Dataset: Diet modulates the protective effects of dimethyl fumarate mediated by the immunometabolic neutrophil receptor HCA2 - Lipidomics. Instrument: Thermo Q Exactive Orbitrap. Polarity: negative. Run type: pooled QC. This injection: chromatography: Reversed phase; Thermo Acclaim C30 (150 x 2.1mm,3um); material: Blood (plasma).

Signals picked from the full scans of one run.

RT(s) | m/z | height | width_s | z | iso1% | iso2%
301 | 1157.562 | 3.3e5 | 7 | 1 | 48 | 32
301 | 1009.205 | 2.6e5 | 11 | 1 | 32 | -
301 | 1293.537 | 2.1e5 | 7 | - | - | -
301 | 1225.546 | 2.1e5 | 7 | 1 | 68 | 56
301 | 832.290 | 2.0e5 | 7 | - | - | -
301 | 1077.192 | 1.9e5 | 10 | 1 | 43 | -
301 | 577.318 | 1.8e5 | 11 | 1 | 46 | -
301 | 799.225 | 1.3e5 | 9 | - | - | -
301 | 1361.524 | 1.3e5 | 9 | - | - | -
301 | 815.198 | 1.2e5 | 7 | - | - | -
301 | 819.258 | 1.2e5 | 9 | - | - | -
301 | 591.251 | 1.2e5 | 9 | - | - | -
301 | 887.246 | 1.2e5 | 9 | - | - | -
301 | 731.238 | 1.1e5 | 9 | - | - | -
301 | 955.234 | 1.1e5 | 9 | - | - | -
301 | 863.201 | 1.1e5 | 11 | 1 | 49 | 51
301 | 663.251 | 1.0e5 | 9 | - | - | -
301 | 958.205 | 9.7e4 | 9 | - | - | -
301 | 1023.222 | 9.2e4 | 10 | - | - | -
301 | 1067.164 | 9.0e4 | 9 | - | - | -
301 | 754.244 | 8.2e4 | 9 | - | - | -
301 | 1213.167 | 7.8e4 | 9 | - | - | -
301 | 781.471 | 6.6e4 | 10 | - | - | -
301 | 822.232 | 6.5e4 | 9 | - | - | -
301 | 683.934 | 6.4e4 | 18 | - | - | -
301 | 547.308 | 5.9e4 | 12 | - | - | -
301 | 459.328 | 5.8e4 | 27 | - | - | -
301 | 781.281 | 5.7e4 | 9 | - | - | -
301 | 968.265 | 5.3e4 | 13 | - | - | -
301 | 645.307 | 4.9e4 | 9 | - | - | -
301 | 497.167 | 3.7e4 | 13 | - | - | -
302 | 1021.587 | 3.6e5 | 7 | 1 | 88 | -
302 | 491.320 | 2.1e5 | 9 | 1 | 27 | -
302 | 727.226 | 2.0e5 | 9 | 1 | 50 | 32
302 | 931.618 | 2.0e5 | 7 | 1 | 58 | -
302 | 659.239 | 1.4e5 | 9 | - | - | -
302 | 795.214 | 1.4e5 | 9 | - | - | -
302 | 751.271 | 1.2e5 | 9 | 1 | 53 | -
302 | 999.177 | 9.3e4 | 12 | - | - | -
302 | 618.270 | 8.5e4 | 9 | - | - | -
302 | 593.480 | 8.2e4 | 16 | - | - | -
302 | 1429.511 | 8.0e4 | 7 | - | - | -
302 | 797.212 | 6.7e4 | 10 | - | - | -
302 | 1011.559 | 6.7e4 | 8 | - | - | -
302 | 573.454 | 6.5e4 | 29 | - | - | -
302 | 661.237 | 6.4e4 | 6 | - | - | -
302 | 1091.209 | 6.3e4 | 12 | - | - | -
302 | 686.257 | 5.5e4 | 9 | - | - | -
302 | 1036.254 | 4.7e4 | 10 | - | - | -
302 | 665.359 | 4.0e4 | 34 | - | - | -
304 | 931.190 | 1.5e5 | 9 | - | - | -
304 | 595.263 | 1.5e5 | 9 | - | - | -
304 | 1135.150 | 9.3e4 | 9 | - | - | -
304 | 900.277 | 7.9e4 | 8 | - | - | -
304 | 683.283 | 7.8e4 | 9 | - | - | -
304 | 867.212 | 6.7e4 | 9 | - | - | -
304 | 933.188 | 5.3e4 | 10 | - | - | -
304 | 378.154 | 5.0e4 | 13 | - | - | -
304 | 758.504 | 4.3e4 | 10 | - | - | -
306 | 1145.180 | 8.4e4 | 12 | - | - | -
307 | 779.535 | 7.3e4 | 6 | - | - | -
309 | 752.516 | 1.3e5 | 7 | - | - | -
313 | 913.587 | 1.7e5 | 11 | 1 | 71 | -
314 | 961.608 | 2.1e5 | 9 | 1 | 63 | 19
314 | 951.579 | 2.1e5 | 9 | 1 | 60 | 44
314 | 978.599 | 8.2e4 | 9 | 1 | 61 | 28
316 | 508.357 | 1.4e5 | 11 | 1 | 26 | 6
316 | 576.345 | 3.1e4 | 13 | 1 | 40 | -
317 | 467.321 | 2.6e5 | 8 | 1 | 26 | 3
317 | 722.507 | 6.4e4 | 13 | 1 | 44 | -
320 | 547.309 | 6.6e4 | 7 | 1 | 29 | -
320 | 676.503 | 6.5e4 | 9 | 1 | 47 | -
320 | 564.299 | 3.2e4 | 9 | - | - | -
322 | 492.347 | 5.5e4 | 10 | - | - | -
322 | 582.416 | 4.1e4 | 13 | 1 | 35 | -
324 | 522.394 | 4.8e4 | 13 | - | - | -
325 | 422.308 | 3.0e4 | 7 | - | - | -
327 | 509.332 | 4.5e4 | 8 | 1 | 37 | -
328 | 501.397 | 4.3e4 | 12 | - | - | -
331 | 494.363 | 7.0e4 | 9 | 1 | 30 | -
335 | 1277.725 | 4.3e4 | 8 | 1 | 59 | -
335 | 734.506 | 3.5e4 | 8 | - | - | -
336 | 590.447 | 6.9e4 | 15 | - | - | -
339 | 466.939 | 3.3e4 | 33 | - | - | -
340 | 741.383 | 7.6e4 | 9 | - | - | -
340 | 877.358 | 6.8e4 | 9 | 1 | 51 | -
342 | 762.536 | 3.1e5 | 10 | 1 | 48 | 15
342 | 673.395 | 2.3e5 | 9 | 1 | 33 | -
342 | 534.927 | 8.8e4 | 192 | - | - | -
342 | 809.370 | 7.9e4 | 9 | 1 | 50 | -
342 | 895.468 | 7.4e4 | 11 | - | - | -
342 | 646.858 | 7.2e4 | 116 | - | - | -
342 | 714.846 | 5.6e4 | 116 | - | - | -
342 | 806.879 | 5.0e4 | 30 | - | - | -
342 | 830.524 | 4.5e4 | 10 | - | - | -
342 | 1235.404 | 3.6e4 | 12 | - | - | -
342 | 615.946 | 3.5e4 | 114 | - | - | -
343 | 930.456 | 1.3e5 | 9 | 1 | 44 | -
343 | 724.875 | 1.2e5 | 119 | - | - | -
343 | 963.454 | 1.0e5 | 9 | 1 | 41 | -
343 | 827.480 | 9.1e4 | 10 | - | - | -
343 | 1031.442 | 9.0e4 | 9 | 1 | 57 | -
343 | 1099.430 | 7.1e4 | 10 | - | - | -
343 | 514.894 | 4.3e4 | 61 | - | - | -
343 | 591.450 | 3.6e4 | 12 | - | - | -
343 | 632.925 | 3.5e4 | 15 | - | - | -
343 | 565.127 | 3.0e4 | 60 | - | - | -
345 | 1076.459 | 2.5e5 | 9 | 1 | 77 | -
345 | 821.499 | 2.2e5 | 7 | 1 | 53 | -
345 | 1144.446 | 2.2e5 | 7 | 1 | 50 | -
345 | 794.479 | 1.6e5 | 9 | 1 | 50 | 55
345 | 1212.433 | 1.5e5 | 9 | 1 | 54 | -
345 | 759.492 | 1.2e5 | 11 | 1 | 49 | -
345 | 862.468 | 1.2e5 | 6 | - | - | -
345 | 1280.415 | 1.2e5 | 9 | - | - | -
345 | 998.443 | 1.0e5 | 7 | - | - | -
345 | 923.508 | 7.8e4 | 13 | 1 | 87 | -
345 | 1066.429 | 7.7e4 | 9 | - | - | -
345 | 1090.472 | 6.6e4 | 6 | - | - | -
345 | 751.921 | 5.0e4 | 16 | - | - | -
345 | 460.331 | 4.6e4 | 11 | - | - | -
345 | 537.902 | 3.3e4 | 59 | - | - | -
345 | 598.854 | 3.2e4 | 16 | - | - | -
345 | 475.379 | 3.0e4 | 13 | - | - | -
345 | 830.593 | 2.9e4 | 16 | - | - | -
347 | 634.447 | 1.6e5 | 10 | - | - | -
347 | 803.533 | 1.4e5 | 7 | - | - | -
347 | 762.456 | 6.4e4 | 8 | - | - | -
347 | 954.499 | 4.4e4 | 9 | - | - | -
347 | 820.571 | 3.2e4 | 12 | - | - | -
349 | 656.887 | 1.3e5 | 157 | - | - | -
349 | 650.442 | 9.2e4 | 12 | 1 | 39 | -
349 | 602.915 | 9.0e4 | 150 | - | - | -
349 | 293.176 | 7.1e4 | 13 | - | - | -
349 | 738.891 | 7.0e4 | 107 | - | - | -
349 | 510.882 | 6.0e4 | 113 | - | - | -
349 | 351.252 | 4.7e4 | 8 | - | - | -
350 | 409.312 | 3.1e5 | 11 | 1 | 25 | -
350 | 1342.751 | 2.5e5 | 9 | 1 | 77 | 36
350 | 717.521 | 1.7e5 | 11 | 1 | 45 | -
350 | 1411.740 | 3.8e4 | 9 | - | - | -
350 | 283.265 | 3.8e4 | 8 | - | - | -
350 | 785.509 | 3.4e4 | 9 | - | - | -
352 | 657.500 | 9.5e4 | 11 | - | - | -
352 | 578.871 | 8.6e4 | 161 | - | - | -
352 | 590.421 | 6.8e4 | 11 | - | - | -
352 | 792.862 | 6.5e4 | 121 | - | - | -
352 | 853.495 | 3.5e4 | 7 | - | - | -
352 | 487.228 | 3.0e4 | 7 | - | - | -
355 | 780.548 | 3.4e4 | 9 | 1 | 52 | -
356 | 564.405 | 1.3e5 | 11 | 1 | 33 | -
358 | 624.427 | 1.7e5 | 11 | 1 | 33 | 6
359 | 720.485 | 4.6e4 | 13 | 1 | 38 | -
361 | 770.501 | 3.3e4 | 13 | 1 | 47 | -
362 | 1368.767 | 5.1e4 | 13 | 1 | 73 | 40
364 | 602.448 | 1.1e5 | 12 | 1 | 37 | -
365 | 536.389 | 7.1e4 | 12 | 1 | 36 | -
365 | 655.424 | 2.9e4 | 9 | 1 | 43 | -
368 | 560.437 | 2.0e5 | 8 | 1 | 37 | 5
369 | 590.447 | 9.4e4 | 9 | 1 | 37 | -
369 | 842.558 | 4.6e4 | 13 | 1 | 46 | -
369 | 693.521 | 3.1e4 | 11 | 1 | 49 | -
370 | 746.501 | 1.5e5 | 12 | 1 | 42 | 11
370 | 780.548 | 1.3e5 | 9 | 1 | 50 | 16
372 | 686.479 | 3.4e4 | 12 | 1 | 41 | -
374 | 753.458 | 4.6e4 | 10 | 1 | 61 | -
376 | 579.392 | 8.9e4 | 10 | 1 | 35 | -
376 | 705.521 | 7.3e4 | 8 | 1 | 39 | -
376 | 645.500 | 4.2e4 | 12 | 1 | 35 | -
376 | 601.374 | 2.9e4 | 10 | 1 | 35 | -
377 | 604.463 | 3.5e5 | 8 | 1 | 38 | 9
377 | 483.798 | 1.1e5 | 4 | - | - | -
377 | 469.782 | 1.1e5 | 4 | - | - | -
377 | 762.510 | 3.5e4 | 11 | 1 | 36 | -
379 | 1135.709 | 3.3e4 | 13 | 1 | 59 | -
381 | 750.538 | 1.8e5 | 8 | 1 | 48 | 11
381 | 779.474 | 5.4e4 | 14 | 1 | 45 | -
381 | 607.423 | 4.5e4 | 11 | 1 | 54 | -
381 | 818.525 | 3.4e4 | 8 | 1 | 48 | -
383 | 704.534 | 1.8e5 | 10 | 1 | 37 | 8
383 | 1534.851 | 7.7e4 | 10 | 1 | 101 | 36
383 | 740.511 | 4.1e4 | 10 | 1 | 48 | -
383 | 860.850 | 3.5e4 | 56 | - | - | -
384 | 1119.717 | 8.9e4 | 10 | 1 | 84 | 33
386 | 1356.767 | 1.2e5 | 10 | 1 | 72 | 31
386 | 817.505 | 5.0e4 | 13 | 1 | 38 | -
386 | 1424.754 | 3.6e4 | 10 | 1 | 70 | -
387 | 670.903 | 7.4e4 | 143 | - | - | -
387 | 555.464 | 6.6e4 | 12 | 1 | 46 | -
387 | 735.532 | 5.9e4 | 11 | 1 | 49 | -
387 | 1133.695 | 4.7e4 | 10 | 1 | 76 | -
387 | 605.890 | 3.8e4 | 121 | - | - | -
387 | 675.510 | 3.6e4 | 10 | 1 | 30 | -
388 | 616.463 | 1.1e5 | 11 | 1 | 39 | -
390 | 829.490 | 1.0e5 | 10 | - | - | -
390 | 854.500 | 7.7e4 | 11 | - | - | -
390 | 1388.793 | 5.2e4 | 8 | 1 | 61 | 34
390 | 738.510 | 3.0e4 | 13 | 1 | 49 | -
391 | 588.899 | 2.5e5 | 118 | 1 | 11 | -
391 | 642.440 | 7.6e4 | 10 | 1 | 37 | -
